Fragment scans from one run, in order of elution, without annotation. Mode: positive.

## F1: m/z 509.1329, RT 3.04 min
ProductMz,height
494.1792,1000
509.1387,398
175.0369,293
495.1854,201
299.0977,191
191.0773,185
391.1459,182
177.0569,178
203.1800,175
395.0581,166
236.1167,159
229.1356,143
115.0391,137
201.1607,137
446.8565,134
451.1786,127
193.0561,121
472.1005,121
153.0704,118
161.1306,118
207.0688,118
215.1170,118

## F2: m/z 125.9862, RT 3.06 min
ProductMz,height
84.9595,1000
102.9725,242
104.0214,87
120.9878,84
111.9927,47

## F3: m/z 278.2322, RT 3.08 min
ProductMz,height
278.2333,1000
261.0727,247
204.0836,169
235.9503,142
254.9513,131
261.1107,131
84.9592,124
275.0812,124
197.0686,120
236.9604,112
216.9612,109
159.0003,105
216.9382,101
189.1637,97
234.9594,97
243.0449,94
209.0941,86
232.9317,86
227.0803,82
248.9383,82
253.9634,82
150.1005,79

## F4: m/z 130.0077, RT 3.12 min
ProductMz,height
130.0097,1000
120.0207,361
111.0470,330
124.9890,299
84.0791,237
84.9565,237
127.0130,237

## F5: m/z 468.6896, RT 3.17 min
ProductMz,height
468.6901,1000
304.0811,164
130.0638,115
467.1365,85
460.1769,83
246.1006,69
454.6864,69
467.1780,64
459.6765,54
460.6826,51
461.6749,47
413.1744,46
466.1290,42
131.0668,39
95.0872,36
333.0637,34
213.0958,33
294.0873,33
306.0939,33
305.0978,32
419.1770,32
254.1090,30

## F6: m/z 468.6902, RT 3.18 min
ProductMz,height
468.6898,1000
130.0643,111
460.6882,68
460.1795,66
466.1401,55
380.6553,49
387.1427,47
454.7005,46
385.1007,42
287.1310,41
304.0872,40
362.1168,37
461.1843,33
391.1512,31
404.1575,31
271.0457,30
159.9557,28
305.0673,28
397.1564,28
314.0782,27
296.1349,26
390.6635,26

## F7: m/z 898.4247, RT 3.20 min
ProductMz,height
898.4181,1000
226.1177,272
357.1568,157
799.3453,153
198.1212,113
671.2917,102
127.0372,96
543.2399,96
315.1421,87
357.0973,83
791.6454,79
880.4023,79
159.0925,78
771.3531,78
424.1495,74
329.1602,70
766.9069,70
207.0647,68
318.1207,68
765.7698,64
801.3743,64
213.0908,62

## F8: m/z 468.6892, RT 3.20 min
ProductMz,height
468.6926,1000
130.0672,143
368.8834,120
177.0559,113
163.0765,106
467.1558,99
460.1786,88
157.1016,85
376.6569,85
389.2711,85
446.0436,85
255.1682,83
297.0923,79
327.1102,76
158.0542,74
187.1105,74
188.9797,74
284.8614,74
301.1049,74
444.5310,74
433.1749,69
447.8615,69

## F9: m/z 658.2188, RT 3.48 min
ProductMz,height
635.1989,1000
485.1854,617
589.1962,385
636.2008,244
617.1887,179
467.1752,174
607.2070,161
590.1978,145
493.1717,138
486.1896,137
389.1680,132
468.1778,103
353.1419,87
449.1658,84
371.1542,82
415.1468,82
487.1957,82
329.1071,79
503.1977,77
563.2159,77
259.1005,76
423.1787,75

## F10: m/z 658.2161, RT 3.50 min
ProductMz,height
635.2004,1000
485.1831,965
337.1041,440
467.1820,362
589.2023,343
636.2084,292
371.1563,268
389.1537,257
607.2057,247
449.1591,228
617.1895,223
493.1743,212
618.1921,174
503.2026,172
486.1844,161
468.1852,147
343.0918,142
431.1554,142
637.2057,139
379.1540,129
420.1545,129
344.1619,118

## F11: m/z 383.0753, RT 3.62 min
ProductMz,height
105.0322,1000
383.0708,129
95.0472,105
263.0111,62
229.0884,57
106.0372,50
363.1427,50
145.0995,45
241.0504,45
360.6766,45
197.1272,43
244.0546,43
313.1425,43
315.1248,43
308.0400,39
246.1220,38
267.1020,38
77.0380,36
201.0913,36
272.8021,36
316.9751,36
336.9048,36

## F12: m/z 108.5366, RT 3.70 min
ProductMz,height
87.0048,1000
96.0082,659
105.0156,398
77.9976,364
88.0246,284

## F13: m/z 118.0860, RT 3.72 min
ProductMz,height
118.0852,1000
78.9825,63

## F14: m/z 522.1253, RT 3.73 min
ProductMz,height
274.0698,1000
522.1238,734
275.0742,145
507.4970,113
256.1302,66
498.4975,62
265.0771,58
269.0779,57
514.5612,43
337.1460,34
395.4846,33
101.0954,31
312.0436,31
421.8594,31
467.6794,31
306.0137,30

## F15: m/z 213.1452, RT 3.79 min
ProductMz,height
213.1454,1000
125.9853,105
143.9946,74
189.0743,68
202.0664,68
142.9843,62
193.8884,61
152.0300,59
182.0480,57
124.9711,50
172.0874,42
177.0361,40
197.0574,40
165.9935,37
118.9924,35
145.0043,35
159.0384,35
211.1069,33
200.0865,31
162.0107,29
186.0546,28
84.9569,20

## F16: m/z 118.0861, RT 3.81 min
ProductMz,height
118.0870,1000
108.0145,105

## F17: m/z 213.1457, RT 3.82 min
ProductMz,height
213.1454,1000
84.9601,132
125.9848,79
172.9691,73
201.0868,63
183.0844,61
190.0536,57
151.0055,55
159.0389,47
172.0147,45
194.9575,45
142.9883,43
180.0842,43
203.0716,39
161.9866,37
170.9585,37
117.9989,33
180.0105,26

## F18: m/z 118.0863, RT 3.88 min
ProductMz,height
118.0862,1000
91.0560,90

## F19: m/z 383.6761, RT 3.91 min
ProductMz,height
383.6758,1000
368.6680,122
374.6685,87
310.0787,51
212.0993,51
229.2757,45
375.1681,45
318.1344,43
243.0986,40
382.1506,39
230.1062,31
326.7036,31
283.1398,30
175.0755,28
197.0576,28
217.0825,27
360.6837,27
369.6522,27
100.0788,26
275.0682,26
335.1243,26
340.1624,26

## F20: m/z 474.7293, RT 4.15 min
ProductMz,height
474.7289,1000
462.1154,224
465.7255,187
243.1013,98
451.1185,77
453.1036,77
244.1129,75
437.2263,73
305.8806,71
281.8683,68
459.7363,66
466.2037,66
200.2447,64
446.1927,64
252.9960,62
177.0532,60
262.9144,60
189.0555,58
303.1375,58
347.1328,56
414.8427,56
453.0905,56

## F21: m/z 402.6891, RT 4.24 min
ProductMz,height
402.6931,1000
130.0638,87
339.1593,49
388.6937,48
239.0756,34
131.0688,31
353.6647,30
86.0946,29
348.8946,29
382.1740,28
289.1485,26
353.1614,26
326.1125,25
288.1131,24
369.1474,24
341.8383,23
329.1454,22
389.6921,22
156.9897,21
350.0593,21
174.9585,20
296.0513,20

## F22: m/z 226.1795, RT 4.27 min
ProductMz,height
226.1784,1000
175.0361,651
184.9708,344
207.9832,307
202.9791,282
180.1802,241
185.0587,208
163.1434,187
209.9537,158
174.9827,154
144.9939,145
186.0238,145
198.1914,145
173.0569,133
123.0242,129
158.0672,120
114.9636,116
140.1082,116
200.0880,116
218.9434,116
154.0898,108
179.0861,108

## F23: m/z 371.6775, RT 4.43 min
ProductMz,height
371.6768,1000
350.1657,145
327.6643,102
349.6562,101
362.6731,73
340.6998,49
299.1496,44
331.0382,44
335.6762,44
327.1605,42
350.8665,42
363.1685,41
310.1463,39
186.0638,38
274.1270,38
353.1364,36
215.0479,35
315.1377,35
286.1144,34
359.3246,33
336.1728,33
175.0540,32

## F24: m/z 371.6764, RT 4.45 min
ProductMz,height
371.6780,1000
349.6687,146
307.1657,112
200.0834,102
251.0907,99
206.0929,95
328.1560,91
285.1383,87
340.6557,85
370.1539,82
341.1664,76
202.0491,72
321.0788,72
201.1096,66
231.0230,66
185.0125,63
197.0654,63
339.6727,63
269.1260,61
288.1194,61
334.9221,61
130.9980,59

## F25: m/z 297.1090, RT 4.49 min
ProductMz,height
297.1075,1000
250.9366,148
264.9402,100
290.0783,88
268.9523,85
133.0230,83
198.0307,73
268.9278,73
107.0438,70
221.0606,70
195.1713,65
244.1198,65
238.8683,63
242.9634,63
260.0648,63
269.1098,63
190.7781,60
141.0714,58
236.0764,58
259.1033,58
252.9444,55
98.9779,48

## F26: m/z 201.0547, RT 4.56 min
ProductMz,height
178.0390,1000
169.0334,750
187.0447,464
176.9795,400
130.0740,364
201.0565,355
158.0668,327
172.0834,282
157.0612,241
158.9605,241
181.0423,232
199.0531,227
174.9894,223
181.9816,204
160.0282,200
185.0949,177
194.9848,164
191.0605,150
105.0711,145
145.0679,145
168.9679,145
188.1037,145

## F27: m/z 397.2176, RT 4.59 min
ProductMz,height
303.1382,1000
173.0968,337
304.1432,201
397.2204,167
265.1590,161
197.0960,159
155.0858,121
237.1266,108
199.1115,90
289.1611,69
158.0747,65
233.0939,64
171.0824,61
157.0644,59
185.0964,55
223.1133,55
225.1286,49
121.0657,49
209.0974,48
159.0766,47
145.0626,44
275.1417,44

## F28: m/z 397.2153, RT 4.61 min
ProductMz,height
303.1378,1000
304.1440,302
173.0995,286
199.1095,258
223.1110,166
397.2163,160
265.1583,140
349.0606,136
174.1001,128
301.0770,103
246.1005,97
158.0747,93
237.1260,89
155.0823,87
305.1411,85
121.0614,83
248.1163,81
362.6683,77
208.0849,75
156.9869,73
183.0798,73
197.0924,73

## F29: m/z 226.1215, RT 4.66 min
ProductMz,height
175.0381,1000
105.0334,625
226.1202,577
184.9696,418
201.0549,281
187.0470,243
131.0491,233
174.9885,201
116.9805,180
144.9615,180
97.9687,169
202.9811,169
193.1434,159
184.2051,143
207.9872,143
183.9879,138
105.0709,132
155.0847,127
201.0895,127
115.0522,122
127.0323,122
199.0606,122

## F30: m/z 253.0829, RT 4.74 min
ProductMz,height
253.0850,1000
225.9865,132
234.9473,129
212.9705,121
210.0398,111
182.0504,107
241.9227,107
164.0419,104
208.9907,104
240.2686,104
244.9398,100
206.2012,96
170.9593,93
192.0267,89
177.1218,86
84.9579,82
184.0457,82
212.9205,75
234.9108,75
236.9430,75
248.9403,75
181.1011,71

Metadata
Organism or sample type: Citrus sinensis
Acquired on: maXis 4G
Preparation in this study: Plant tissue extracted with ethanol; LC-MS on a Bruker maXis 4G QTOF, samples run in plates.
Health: Survivor
Genotype: rootstock: Sour Orange
Hlb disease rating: 1.5
Strain: Parson Brown
Material: Roots
Dataset: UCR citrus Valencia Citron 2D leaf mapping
